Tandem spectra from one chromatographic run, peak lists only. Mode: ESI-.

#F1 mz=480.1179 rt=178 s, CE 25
m/z: 283.2642,196.0375,214.0486
INTENSITY: 100,10,2

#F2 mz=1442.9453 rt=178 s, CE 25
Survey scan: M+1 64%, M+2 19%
m/z: 480.3099,283.2642,196.0381,480.3904,75.8969
INTENSITY: 100,44,4,3,2

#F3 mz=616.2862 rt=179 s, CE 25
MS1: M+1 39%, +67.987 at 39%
m/z: 480.3095,283.2639,548.2943,196.0370,227.2811,112.9846,580.1985,480.3908,480.2285
INTENSITY: 100,45,15,6,4,3,3,3,2

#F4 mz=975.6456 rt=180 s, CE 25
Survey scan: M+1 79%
m/z: 480.3094,283.2641,301.2393,452.2787,301.1975,196.0370,633.7708,214.0497,255.2370
INTENSITY: 100,76,8,6,6,5,3,3,3

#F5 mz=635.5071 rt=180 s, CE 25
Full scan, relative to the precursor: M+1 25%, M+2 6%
m/z: 635.5074,255.2328,281.2491,379.2673,256.2364,158.8719
INTENSITY: 100,25,3,2,1,1

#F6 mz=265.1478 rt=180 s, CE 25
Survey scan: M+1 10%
m/z: 265.1477,96.9591
INTENSITY: 100,6

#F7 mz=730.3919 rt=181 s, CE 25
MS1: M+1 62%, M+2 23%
m/z: 403.1577,427.1577,99.9247,115.9195,116.9276,301.2364,417.1385,385.1417,409.1493,283.2661,100.9327,252.0098,423.1261,260.0203,253.0162,242.9662
INTENSITY: 100,63,54,48,24,9,9,8,7,6,6,5,4,4,4,4

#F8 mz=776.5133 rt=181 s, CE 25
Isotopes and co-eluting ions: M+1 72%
m/z: 776.5146,301.2285,144.8908,337.9084,359.9891
INTENSITY: 100,3,2,2,2

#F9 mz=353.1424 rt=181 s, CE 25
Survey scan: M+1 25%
m/z: 353.1425,116.9275,88.0393,99.9247,115.9196,341.1424,309.1531,89.0423,100.9322,323.1319,349.1118,117.9352
INTENSITY: 100,27,13,9,8,4,3,2,1,1,1,1

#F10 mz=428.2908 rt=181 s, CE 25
m/z: 428.2900,99.9247,115.9197,256.2361,116.9191,100.9243,255.2327,116.9272,116.0707,410.1469,117.9352,117.9275,424.1265,392.3139,100.9322,113.9249,238.9982,396.1057,171.9460,256.2086,240.0031,334.8067,301.2123,221.9908,142.9446,417.9129,247.9692,219.8102,77.9319
INTENSITY: 100,82,52,43,22,22,21,18,13,9,9,9,7,7,5,5,4,4,4,3,3,2,2,2,2,2,2,2,2

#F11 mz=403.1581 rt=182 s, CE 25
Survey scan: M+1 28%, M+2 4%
m/z: 403.1582,99.9247,115.9197,116.9275,385.1481,100.9326,253.0164,399.1266,292.0404,235.0069,266.0254,252.0078,212.9853,171.9459,323.0961,242.9956,142.9431,233.9983
INTENSITY: 100,80,45,40,12,10,10,10,5,4,4,3,3,2,2,2,2,2

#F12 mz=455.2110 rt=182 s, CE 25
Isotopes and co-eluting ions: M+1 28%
m/z: 172.9541,115.9197,116.9276,99.9248,117.9352,100.9324,118.9355,100.9245,397.1667,154.9428,281.2477,227.0805,381.1737,171.9455,301.2323,99.0073,255.2333
INTENSITY: 100,83,68,26,16,9,9,6,6,6,6,5,4,4,4,3,2

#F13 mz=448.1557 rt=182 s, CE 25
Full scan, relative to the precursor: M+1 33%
m/z: 115.9197,99.9247,403.1582,144.9227,412.2898,100.9331,116.9277,417.1378,404.1770,301.2379,301.2051,103.9779,340.1256,197.8283,336.7506,80.0001
INTENSITY: 100,94,50,32,15,10,9,6,6,6,6,4,4,4,4,4

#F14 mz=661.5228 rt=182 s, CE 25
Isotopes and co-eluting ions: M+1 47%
m/z: 661.5234,281.2484,282.2530,481.3122,255.2308,301.2188,227.2336,281.2844,472.8806
INTENSITY: 100,63,4,3,3,2,2,2,1

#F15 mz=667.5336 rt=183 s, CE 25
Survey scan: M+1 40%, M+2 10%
m/z: 255.2327,667.5336,256.2356
INTENSITY: 100,35,4

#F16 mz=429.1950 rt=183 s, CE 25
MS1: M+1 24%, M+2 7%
m/z: 115.9197,429.1973,172.9541,100.9324,116.9275,99.9246,255.2330,381.1719
INTENSITY: 100,14,14,8,7,5,3,2

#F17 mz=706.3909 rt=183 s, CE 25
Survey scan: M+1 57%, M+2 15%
m/z: 403.1581,99.9247,115.9197,116.9276,417.1381,385.1480,253.0172,399.1266,266.0244,292.0409
INTENSITY: 100,24,18,12,8,6,6,5,3,3

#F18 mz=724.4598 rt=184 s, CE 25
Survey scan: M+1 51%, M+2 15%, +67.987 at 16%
m/z: 724.4593,255.2327,651.4304,99.9248,157.9668,480.3083,412.1918,283.2639,358.1813,396.1956,414.2073,355.1602,468.2188,116.9278,438.2040,115.9196,384.1966,211.9770,441.1953,181.1107,408.1990,371.1526,426.2045,196.0377,181.1257,486.2245,139.9560,496.1872,187.1436
INTENSITY: 100,28,17,15,7,6,5,5,5,5,4,3,3,3,3,2,2,2,1,1,1,1,1,1,1,1,1,1,1

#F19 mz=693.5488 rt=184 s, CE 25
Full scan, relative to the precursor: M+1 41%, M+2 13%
m/z: 281.2484,255.2328,693.5497,282.2519
INTENSITY: 100,13,12,5

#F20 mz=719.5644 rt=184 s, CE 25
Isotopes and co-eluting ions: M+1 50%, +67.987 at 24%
m/z: 281.2484,719.5672,282.2519
INTENSITY: 100,8,4

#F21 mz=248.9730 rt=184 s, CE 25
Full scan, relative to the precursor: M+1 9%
m/z: 248.9730,112.9845,226.7661
INTENSITY: 100,2,1

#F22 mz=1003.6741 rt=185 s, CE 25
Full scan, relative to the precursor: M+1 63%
m/z: 480.3097,283.2642,196.0381,303.2336,412.1920,301.2210,283.2273,214.0488
INTENSITY: 100,71,7,3,3,2,2,2

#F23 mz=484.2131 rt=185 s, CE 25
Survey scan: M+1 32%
m/z: 99.9248,157.9669,358.1818,414.2085,116.9277,285.2703,115.9198,255.2323,286.2730,287.2755,452.1294,484.2133,355.1593,256.2363,284.2684,283.2642,396.2014,268.2332
INTENSITY: 100,40,27,25,19,18,14,9,9,9,8,8,8,7,7,5,4,4

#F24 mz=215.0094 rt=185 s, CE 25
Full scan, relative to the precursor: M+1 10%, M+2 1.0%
m/z: 215.0093,215.1276,215.0582,215.0485,214.9607
INTENSITY: 100,1,1,1,1

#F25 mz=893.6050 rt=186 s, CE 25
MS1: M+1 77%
m/z: 480.3098,283.2642,301.2093,196.0381,627.2482,434.8530,145.1854,384.4042,409.4514
INTENSITY: 100,78,9,5,4,4,4,4,4

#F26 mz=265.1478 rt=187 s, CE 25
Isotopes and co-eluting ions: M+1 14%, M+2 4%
m/z: 265.1477,96.9590
INTENSITY: 100,6

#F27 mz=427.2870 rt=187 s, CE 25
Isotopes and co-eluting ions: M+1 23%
m/z: 427.2879,255.2328,115.9197,99.9247,116.9276,113.9253,256.2360,171.0462,164.0714,423.1235,409.1465
INTENSITY: 100,64,16,13,6,5,2,2,2,2,2

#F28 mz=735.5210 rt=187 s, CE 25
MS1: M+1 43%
m/z: 255.2328,667.5339,256.2358
INTENSITY: 100,81,5

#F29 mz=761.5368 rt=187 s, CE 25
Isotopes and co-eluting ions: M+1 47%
m/z: 281.2485,693.5494,255.2327,282.2521
INTENSITY: 100,47,21,4

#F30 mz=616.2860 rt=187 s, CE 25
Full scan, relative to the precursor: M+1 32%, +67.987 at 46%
m/z: 480.3095,283.2640,548.2887,196.0374,301.2115,112.9846,264.0116,502.2766,480.3921,310.0191,255.2330,412.2902
INTENSITY: 100,53,36,8,4,4,3,3,3,3,3,2

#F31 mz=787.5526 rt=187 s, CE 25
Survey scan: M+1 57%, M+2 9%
m/z: 281.2485,719.5651,282.2522,255.2328,531.1863
INTENSITY: 100,28,5,4,2

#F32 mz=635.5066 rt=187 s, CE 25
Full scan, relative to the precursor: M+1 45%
m/z: 635.5078,255.2328,281.2488,379.2655,301.2157,158.8736,256.2363,284.2652,389.6889,121.9611,504.2921,284.0313
INTENSITY: 100,28,3,2,1,1,1,1,1,1,1,1

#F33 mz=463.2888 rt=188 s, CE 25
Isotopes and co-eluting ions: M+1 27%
m/z: 463.2891,96.9593,174.9559,301.2193,160.8920,281.2481,110.9501,175.9003,248.9702,94.8586
INTENSITY: 100,2,2,2,1,1,1,1,1,1

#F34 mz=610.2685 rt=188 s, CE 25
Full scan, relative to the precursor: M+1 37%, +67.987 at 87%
m/z: 564.2626,298.0015,279.9901,196.0371,518.2516,542.3379,542.2477,403.1906,496.2377,447.1821,255.2336,223.9652,164.9268,407.0058,526.6602,478.2881
INTENSITY: 100,38,12,11,8,8,7,6,5,4,4,4,4,4,3,3

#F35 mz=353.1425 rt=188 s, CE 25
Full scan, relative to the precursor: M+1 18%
m/z: 353.1426,116.9275,99.9247,115.9196,341.1430,88.0391,309.1520,100.9323,281.2399,349.1099,117.9354,323.1324,89.0425,301.2345,199.9764
INTENSITY: 100,26,10,7,4,3,3,1,1,1,1,1,1,1,1

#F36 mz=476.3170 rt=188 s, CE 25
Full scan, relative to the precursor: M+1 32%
m/z: 281.2484,446.1239,196.0374,214.0479,140.0112
INTENSITY: 100,12,8,2,2

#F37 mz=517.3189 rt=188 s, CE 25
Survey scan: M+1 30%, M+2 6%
m/z: 517.3192,255.2328,457.2986,113.0233,397.2761,427.2881,187.0410,117.0353,157.0300,201.0573,169.0301,261.0779,85.0280,143.0338,162.8933,301.2308,355.2660,125.0233,115.9188,405.1707,110.9529,94.9709,97.0282,200.7668,227.2220
INTENSITY: 100,31,24,18,17,17,8,8,6,4,3,3,2,2,2,2,2,1,1,1,1,1,1,1,1

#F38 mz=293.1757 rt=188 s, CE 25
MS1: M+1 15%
m/z: 236.1050,293.1783,221.1542,220.1463,193.1593,249.1852,96.9589,236.1327,221.1287
INTENSITY: 100,90,67,16,7,4,3,2,2

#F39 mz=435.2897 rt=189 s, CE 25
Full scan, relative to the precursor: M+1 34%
m/z: 435.2891,167.0108,179.0378,110.9844,267.2710,78.9579,227.9163,301.2201,227.9397,367.3059,255.2337,152.9944,251.0447,173.8926,428.8986,110.9435
INTENSITY: 100,21,15,9,8,5,3,3,2,2,2,2,2,1,1,1

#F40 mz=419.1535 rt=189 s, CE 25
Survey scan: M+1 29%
m/z: 419.1541,115.9197,401.1423,116.9277,283.2640,99.9248,301.2129,387.1628,383.1332,279.2327,203.9931,113.9120,94.9055,241.2030
INTENSITY: 100,57,42,37,36,23,21,11,9,7,7,7,7,6

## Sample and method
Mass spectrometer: Thermo Q Exactive Plus Orbitrap
Method: negative mode, reversed phase C18
Run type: pooled QC
This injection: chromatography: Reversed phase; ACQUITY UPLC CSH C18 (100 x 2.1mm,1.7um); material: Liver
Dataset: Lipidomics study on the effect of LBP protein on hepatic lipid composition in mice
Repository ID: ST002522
